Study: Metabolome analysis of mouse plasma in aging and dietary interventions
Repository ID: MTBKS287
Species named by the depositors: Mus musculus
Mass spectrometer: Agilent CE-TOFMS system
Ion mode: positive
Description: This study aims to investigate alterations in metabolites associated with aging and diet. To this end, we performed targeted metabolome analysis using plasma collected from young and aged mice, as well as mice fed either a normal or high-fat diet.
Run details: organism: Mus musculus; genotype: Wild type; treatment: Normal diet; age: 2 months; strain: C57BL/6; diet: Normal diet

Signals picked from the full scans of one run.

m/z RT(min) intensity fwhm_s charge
129.033 35.15 7.5e3 33 -
107.069 35.15 3.6e3 7 -
67.295 35.16 2.6e3 7 -
66.841 35.17 3.6e3 11 -
64.019 35.17 2.7e3 10 -
425.213 35.18 6.5e3 7 -
297.245 35.18 2.7e3 10 -
66.230 35.19 8.1e3 9 -
153.031 35.22 7.1e3 4 -
162.990 35.22 4.1e3 15 -
165.063 35.23 7.5e3 152 -
87.080 35.23 2.6e3 21 -
101.009 35.23 2.5e3 27 -
67.437 35.23 2.3e3 4 -
107.069 35.26 3.9e3 7 -
66.818 35.26 3.8e3 5 -
87.042 35.27 3.2e3 83 -
137.032 35.31 2.3e3 41 -
97.203 35.33 3.3e3 11 -
83.149 35.33 2.7e3 3 -
297.239 35.34 3.1e3 11 -
64.923 35.34 2.3e3 5 -
153.035 35.35 6.9e3 11 -
297.245 35.35 2.4e3 11 -
84.959 35.35 2.4e3 8 -
66.860 35.36 3.5e3 5 -
67.166 35.37 3.5e3 6 -
67.285 35.37 2.6e3 5 -
129.029 35.39 8.5e3 19 -
267.228 35.41 2.3e3 19 -
66.955 35.43 3.2e3 4 -
67.403 35.44 2.5e3 4 -
153.031 35.45 7.7e3 12 -
66.427 35.45 5.5e3 5 -
93.050 35.45 3.5e3 7 -
66.926 35.45 3.1e3 6 -
197.224 35.47 2.2e3 6 -
67.026 35.48 3.3e3 7 -
87.080 35.49 2.2e3 7 -
67.266 35.51 2.7e3 5 -
425.219 35.54 6.8e3 47 -
67.276 35.55 2.7e3 8 -
93.092 35.57 4.7e3 54 -
83.149 35.58 2.6e3 13 -
66.615 35.59 4.4e3 9 -
66.893 35.59 3.6e3 7 -
297.239 35.62 2.6e3 12 -
66.024 35.63 8.6e3 5 -
68.076 35.63 2.5e3 5 -
65.968 35.64 9.1e3 9 -
66.653 35.64 4.1e3 5 -
84.959 35.64 2.5e3 19 -
162.991 35.65 4.7e3 13 -
135.028 35.65 3.5e3 22 -
182.033 35.65 3.4e3 73 -
297.245 35.65 2.3e3 7 -
67.389 35.65 2.3e3 7 -
64.019 35.66 2.6e3 3 -
258.110 35.67 3.5e3 17 -
165.008 35.67 2.3e3 10 -
101.013 35.67 2.3e3 13 -
425.219 35.68 6.4e3 13 -
66.573 35.69 4.9e3 3 -
51.105 35.69 2.5e3 48 -
164.985 35.71 2.3e3 45 -
377.330 35.73 3.3e3 210 -
203.073 35.73 2.8e3 39 -
64.917 35.73 2.3e3 7 -
107.073 35.75 3.6e3 27 -
64.016 35.75 2.7e3 21 -
129.029 35.76 8.5e3 6 -
116.986 35.76 4.6e3 9 -
66.578 35.78 4.7e3 6 -
83.149 35.78 2.5e3 13 -
66.785 35.79 3.9e3 5 -
203.066 35.79 2.6e3 7 -
153.031 35.82 7.1e3 9 -
66.823 35.82 3.7e3 6 -
137.032 35.82 2.2e3 25 -
165.015 35.83 2.7e3 45 -
67.162 35.86 3.5e3 6 -
84.961 35.86 3.2e3 9 -
251.079 35.87 2.9e3 7 -
68.068 35.87 2.6e3 9 -
87.080 35.89 2.7e3 34 -
97.172 35.91 5.3e3 65 -
68.022 35.91 4.2e3 7 -
413.332 35.91 3.2e3 5 -
67.295 35.92 2.8e3 9 -
162.991 35.92 2.6e3 3 -
66.794 35.94 3.7e3 7 -
125.044 35.94 2.3e3 7 -
66.394 35.95 6.0e3 5 -
66.446 35.95 5.6e3 11 -
107.069 35.95 4.0e3 13 -
169.045 35.95 3.9e3 9 -
83.149 35.99 2.4e3 25 -
251.109 36.01 3.0e3 7 -
66.253 36.02 7.8e3 5 -
68.018 36.02 3.5e3 7 -
